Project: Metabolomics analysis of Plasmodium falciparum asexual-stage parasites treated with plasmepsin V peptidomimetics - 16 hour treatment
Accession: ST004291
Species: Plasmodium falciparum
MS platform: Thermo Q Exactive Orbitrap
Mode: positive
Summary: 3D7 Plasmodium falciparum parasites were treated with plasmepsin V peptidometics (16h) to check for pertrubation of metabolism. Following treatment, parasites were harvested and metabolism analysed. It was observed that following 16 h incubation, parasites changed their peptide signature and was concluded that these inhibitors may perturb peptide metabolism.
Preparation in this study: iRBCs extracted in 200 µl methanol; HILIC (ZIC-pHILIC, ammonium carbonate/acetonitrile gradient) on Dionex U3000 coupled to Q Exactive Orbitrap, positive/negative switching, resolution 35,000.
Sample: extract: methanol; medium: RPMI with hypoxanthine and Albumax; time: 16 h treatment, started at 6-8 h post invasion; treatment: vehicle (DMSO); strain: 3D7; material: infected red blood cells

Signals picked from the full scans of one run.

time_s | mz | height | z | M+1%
841 | 132.115 | 1.6e5 | - | -
841 | 286.149 | 1.1e5 | - | -
841 | 756.920 | 1.1e5 | - | -
841 | 133.049 | 7.9e4 | - | -
841 | 739.985 | 7.3e4 | - | -
841 | 393.311 | 6.3e4 | - | -
842 | 735.992 | 1.8e5 | - | -
842 | 308.022 | 1.3e5 | - | -
842 | 752.925 | 1.2e5 | - | -
842 | 175.119 | 6.0e4 | - | -
842 | 364.116 | 3.7e4 | - | -
842 | 112.896 | 2.9e5 | - | -
842 | 114.893 | 1.5e5 | - | -
842 | 308.138 | 1.4e5 | - | -
842 | 308.230 | 9.1e4 | - | -
842 | 372.149 | 9.0e4 | - | -
842 | 262.758 | 4.3e4 | - | -
843 | 233.058 | 2.7e5 | - | -
843 | 311.089 | 2.5e5 | - | -
843 | 162.022 | 1.5e5 | - | -
843 | 245.059 | 1.4e5 | - | -
843 | 180.086 | 1.1e5 | - | -
843 | 197.066 | 3.7e4 | - | -
844 | 479.916 | 1.0e5 | - | -
845 | 290.080 | 1.5e5 | - | -
845 | 737.987 | 1.5e5 | - | -
845 | 754.922 | 1.4e5 | - | -
845 | 351.068 | 1.2e5 | - | -
846 | 235.021 | 2.7e5 | - | -
846 | 277.103 | 1.4e5 | - | -
846 | 114.055 | 1.3e5 | - | -
846 | 262.085 | 1.3e5 | - | -
846 | 100.112 | 1.2e5 | - | -
847 | 179.107 | 2.4e5 | - | -
847 | 653.128 | 2.2e5 | - | -
847 | 629.778 | 1.3e5 | - | -
847 | 777.851 | 6.6e4 | - | -
847 | 775.851 | 6.2e4 | - | -
848 | 170.021 | 2.7e5 | - | -
848 | 439.160 | 1.8e5 | - | -
848 | 262.050 | 1.7e5 | - | -
849 | 405.984 | 2.8e5 | - | -
849 | 291.064 | 2.1e5 | - | -
849 | 386.000 | 1.5e5 | - | -
850 | 584.412 | 2.5e5 | - | -
850 | 615.173 | 2.2e5 | - | -
850 | 368.028 | 2.0e5 | - | -
850 | 118.122 | 1.7e5 | - | -
850 | 731.037 | 1.7e5 | - | -
850 | 91.058 | 1.6e5 | - | -
851 | 227.677 | 2.4e5 | - | -
851 | 691.084 | 2.4e5 | - | -
851 | 519.178 | 1.5e5 | - | -
852 | 391.283 | 2.2e5 | - | -
852 | 810.579 | 1.8e5 | - | -
852 | 693.082 | 8.8e4 | - | -
852 | 788.975 | 8.5e4 | - | -
853 | 158.021 | 2.9e5 | - | -
853 | 170.032 | 2.7e5 | - | -
853 | 331.754 | 2.2e5 | - | -
853 | 497.889 | 2.1e5 | - | -
853 | 423.111 | 7.9e4 | - | -
853 | 92.044 | 5.7e4 | - | -
854 | 766.994 | 1.7e5 | - | -
854 | 244.202 | 1.7e5 | - | -
854 | 302.564 | 7.6e4 | - | -
854 | 342.265 | 4.7e4 | - | -
855 | 495.891 | 3.0e5 | - | -
856 | 132.051 | 2.8e5 | - | -
857 | 413.288 | 1.7e5 | - | -
857 | 343.305 | 1.6e5 | - | -
857 | 285.241 | 8.2e4 | - | -
858 | 195.977 | 2.1e5 | - | -
858 | 185.069 | 9.2e4 | - | -
859 | 224.027 | 1.6e5 | - | -
859 | 206.055 | 1.2e5 | - | -
860 | 160.901 | 1.3e5 | - | -
861 | 259.985 | 2.2e5 | - | -
861 | 196.031 | 1.1e5 | - | -
861 | 373.233 | 9.9e4 | - | -
861 | 360.238 | 4.7e4 | - | -
862 | 124.999 | 1.1e5 | - | -
862 | 364.117 | 1.0e5 | - | -
863 | 156.063 | 1.1e5 | - | -
863 | 98.984 | 8.8e4 | - | -
863 | 184.140 | 7.0e4 | - | -
864 | 184.056 | 3.0e5 | - | -
864 | 184.045 | 2.9e5 | - | -
864 | 184.060 | 2.3e5 | - | -
864 | 616.175 | 2.3e5 | - | -
864 | 184.096 | 1.6e5 | - | -
864 | 340.216 | 1.4e5 | - | -
864 | 223.032 | 1.2e5 | - | -
864 | 216.868 | 7.7e4 | - | -
864 | 239.139 | 4.8e4 | - | -
865 | 157.074 | 2.0e5 | - | -
865 | 184.087 | 1.9e5 | - | -
865 | 237.108 | 1.2e5 | - | -
865 | 250.118 | 1.1e5 | - | -
865 | 156.101 | 8.6e4 | - | -
